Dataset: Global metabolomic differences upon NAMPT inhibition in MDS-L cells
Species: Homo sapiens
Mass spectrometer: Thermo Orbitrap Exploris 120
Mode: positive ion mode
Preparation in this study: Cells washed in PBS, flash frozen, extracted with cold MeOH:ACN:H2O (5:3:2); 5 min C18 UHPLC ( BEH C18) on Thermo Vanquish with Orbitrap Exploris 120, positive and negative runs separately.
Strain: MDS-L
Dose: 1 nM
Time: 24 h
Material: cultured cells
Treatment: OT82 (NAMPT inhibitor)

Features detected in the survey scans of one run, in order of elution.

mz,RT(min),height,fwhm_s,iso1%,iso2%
113.528,1.29,7.7e4,19,-,-
120.089,1.29,6.1e4,59,-,-
187.096,1.29,3.1e4,17,-,-
68.993,1.29,4.1e5,1,-,-
143.959,1.29,6.4e4,1,-,-
83.086,1.29,5.3e4,50,-,-
96.961,1.30,5.6e4,49,-,-
87.505,1.30,3.9e4,7,-,-
128.971,1.30,3.3e4,31,-,-
130.967,1.30,3.8e5,42,-,-
223.988,1.30,3.3e5,54,7,-
114.972,1.30,2.5e5,44,-,-
299.889,1.30,5.5e4,4,-,-
178.086,1.30,5.3e4,13,-,-
114.526,1.30,4.0e4,14,-,-
184.986,1.30,3.7e5,55,-,-
98.016,1.30,5.9e4,3,-,-
163.060,1.30,3.8e4,37,-,-
241.884,1.30,3.5e4,33,-,-
369.352,1.30,3.1e4,35,-,-
143.997,1.31,8.8e4,52,-,-
128.019,1.31,4.4e4,20,-,-
67.996,1.31,4.1e4,5,-,-
181.996,1.31,4.0e4,4,-,-
141.983,1.31,2.9e4,6,-,-
119.029,1.31,8.2e4,5,-,-
113.029,1.31,4.8e4,5,-,-
122.068,1.31,4.0e4,54,-,-
146.980,1.32,4.2e4,27,-,-
89.002,1.32,3.8e4,5,-,-
170.488,1.32,3.5e4,10,-,-
111.969,1.32,1.9e5,45,-,-
130.008,1.32,7.3e4,44,-,-
173.081,1.32,3.5e4,32,-,-
318.887,1.33,4.6e4,32,-,-
90.507,1.33,4.7e5,2,-,-
119.528,1.33,1.1e5,25,-,-
101.012,1.33,7.0e4,4,-,-
86.006,1.33,6.4e4,21,-,-
112.520,1.33,5.7e4,5,-,-
